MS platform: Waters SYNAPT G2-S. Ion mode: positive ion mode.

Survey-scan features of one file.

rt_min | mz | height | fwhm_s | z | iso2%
13.14 | 812.5221 | 2.2e3 | 25 | - | -
13.14 | 759.4947 | 1.9e3 | 25 | - | -
13.22 | 170.0962 | 3.1e3 | 133 | - | -
13.28 | 748.4847 | 3.3e3 | 29 | - | -
13.28 | 784.5821 | 2.9e3 | 33 | - | -
13.28 | 827.5127 | 2.6e3 | 33 | - | -
13.57 | 111.9685 | 3.9e3 | 32 | - | -
13.57 | 127.9793 | 1.3e3 | 24 | - | -
13.57 | 154.9669 | 6.9e2 | 20 | - | -
13.63 | 241.8829 | 4.8e3 | 20 | - | -
13.63 | 142.9612 | 1.5e3 | 20 | - | -
13.63 | 173.0782 | 7.6e2 | 32 | - | -
13.63 | 230.8665 | 6.8e2 | 24 | - | -
13.63 | 215.8888 | 6.7e2 | 24 | - | -
13.71 | 213.8882 | 3.3e3 | 20 | - | -
13.71 | 184.8842 | 2.2e3 | 20 | - | -
13.71 | 156.8895 | 1.4e3 | 20 | - | -
13.71 | 197.9153 | 1.2e3 | 17 | - | -
13.71 | 273.8558 | 7.4e2 | 17 | - | -
13.71 | 229.8589 | 5.8e2 | 28 | - | -
13.71 | 160.9494 | 4.9e2 | 33 | - | -
13.71 | 256.8899 | 4.4e2 | 33 | - | -
13.71 | 193.9283 | 4.1e2 | 45 | - | -
13.77 | 133.9273 | 3.3e3 | 17 | - | -
13.77 | 293.8536 | 9.8e2 | 12 | - | -
13.77 | 258.8626 | 7.9e2 | 40 | - | -
13.77 | 179.0637 | 5.9e2 | 21 | - | -
13.77 | 270.8859 | 3.6e2 | 36 | - | -
13.84 | 258.8853 | 2.6e3 | 41 | - | -
13.84 | 197.9077 | 1.1e3 | 48 | - | -
13.84 | 173.8696 | 8.7e2 | 45 | - | -
13.84 | 136.4620 | 6.4e2 | 20 | - | -
13.84 | 379.7855 | 4.4e2 | 53 | - | -
13.84 | 199.1793 | 3.8e2 | 36 | - | -
13.84 | 156.9640 | 3.5e2 | 16 | - | -
13.90 | 131.9505 | 1.9e3 | 45 | - | -
13.90 | 217.8590 | 1.9e3 | 45 | - | -
13.90 | 226.3928 | 8.5e2 | 20 | - | -
13.90 | 242.8907 | 7.1e2 | 28 | - | -
13.90 | 373.8127 | 4.9e2 | 33 | - | -
13.90 | 196.4095 | 4.6e2 | 44 | - | -
13.90 | 144.9917 | 3.5e2 | 28 | - | -
13.90 | 323.8312 | 3.4e2 | 51 | - | -
13.90 | 378.7779 | 3.1e2 | 28 | - | -
13.90 | 215.8643 | 3.0e2 | 49 | - | -
13.90 | 334.7882 | 2.1e2 | 28 | - | -
13.98 | 275.8875 | 2.2e3 | 56 | 1 | -
13.98 | 135.9921 | 1.6e3 | 45 | - | -
13.98 | 303.8825 | 1.3e3 | 56 | - | -
13.98 | 453.7832 | 1.2e3 | 40 | - | -
13.98 | 408.7860 | 6.9e2 | 36 | - | -
13.98 | 185.8930 | 6.1e2 | 44 | - | -
13.98 | 151.9452 | 5.7e2 | 28 | - | -
13.98 | 408.8524 | 5.4e2 | 40 | - | -
13.98 | 149.9580 | 4.8e2 | 28 | - | -
13.98 | 262.3574 | 4.8e2 | 25 | - | -
13.98 | 363.7893 | 4.3e2 | 36 | - | -
13.98 | 180.4246 | 4.2e2 | 20 | - | -
13.98 | 336.8051 | 4.0e2 | 40 | - | -
13.98 | 297.8340 | 3.7e2 | 53 | - | -
13.98 | 193.9386 | 3.7e2 | 28 | - | -
13.98 | 127.4575 | 3.6e2 | 23 | - | -
13.98 | 190.8721 | 3.2e2 | 43 | - | -
13.98 | 204.3945 | 3.1e2 | 20 | - | -
13.98 | 325.8287 | 3.0e2 | 33 | - | -
13.98 | 128.9516 | 2.1e2 | 23 | - | -
14.04 | 262.8566 | 3.3e3 | 45 | - | -
14.04 | 197.9105 | 1.1e3 | 40 | - | -
14.04 | 201.8882 | 1.1e3 | 53 | - | -
14.04 | 102.0132 | 9.9e2 | 69 | - | -
14.04 | 240.3915 | 8.6e2 | 36 | - | -
14.04 | 295.8356 | 8.6e2 | 64 | - | -
14.04 | 348.8861 | 8.6e2 | 56 | - | -
14.04 | 187.4048 | 6.1e2 | 25 | - | -
14.04 | 159.9628 | 6.0e2 | 25 | - | -
14.04 | 278.3426 | 6.0e2 | 40 | - | -
14.04 | 210.4074 | 5.5e2 | 36 | - | -
14.04 | 189.8647 | 3.8e2 | 51 | - | -
14.04 | 276.8810 | 2.8e2 | 36 | - | -
14.04 | 309.8526 | 2.7e2 | 40 | - | -
14.04 | 158.0024 | 2.3e2 | 28 | - | -
14.10 | 392.8147 | 7.2e2 | 33 | - | -
14.10 | 263.8656 | 5.0e2 | 51 | - | -
14.10 | 224.9088 | 4.8e2 | 28 | - | -
14.10 | 171.4194 | 4.6e2 | 36 | - | -
14.10 | 115.9400 | 4.5e2 | 33 | - | -
14.10 | 210.9405 | 4.2e2 | 61 | - | -
14.10 | 256.8811 | 4.1e2 | 25 | - | -
14.10 | 248.3582 | 3.8e2 | 40 | - | -
14.10 | 232.8683 | 3.8e2 | 36 | - | -
14.10 | 201.4040 | 3.6e2 | 20 | - | -
14.10 | 284.3208 | 3.4e2 | 23 | - | -
14.10 | 308.8716 | 2.3e2 | 33 | - | -
14.18 | 365.1067 | 5.6e2 | 53 | - | -
14.18 | 226.3961 | 4.6e2 | 28 | - | -
14.18 | 242.8863 | 3.7e2 | 28 | - | -
14.18 | 335.8605 | 3.3e2 | 25 | - | -
14.18 | 278.8408 | 2.5e2 | 28 | - | -
14.18 | 405.7835 | 2.3e2 | 44 | - | -
14.18 | 267.9125 | 2.0e2 | 31 | - | -
14.23 | 273.8923 | 8.2e2 | 33 | - | -
14.23 | 220.9252 | 5.1e2 | 35 | - | -
14.23 | 392.8087 | 5.0e2 | 48 | - | -
14.23 | 409.7614 | 3.8e2 | 40 | - | -
14.23 | 129.9548 | 2.0e2 | 33 | - | -
14.31 | 248.3555 | 5.5e2 | 33 | - | -
14.31 | 219.8601 | 2.8e2 | 28 | - | -
14.37 | 233.8764 | 4.3e2 | 31 | - | -
14.37 | 308.8619 | 4.1e2 | 72 | - | -
14.37 | 260.8843 | 2.8e2 | 23 | - | -
14.37 | 211.9269 | 2.7e2 | 48 | - | -
14.37 | 244.8962 | 2.5e2 | 20 | - | -
14.37 | 289.9039 | 2.4e2 | 33 | - | -
14.45 | 291.8634 | 6.1e2 | 44 | - | -
14.51 | 223.9588 | 2.5e2 | 20 | - | -
14.64 | 288.9177 | 4.4e2 | 56 | - | -
14.64 | 328.8139 | 2.0e2 | 25 | - | -
14.70 | 228.8833 | 3.7e2 | 41 | - | -
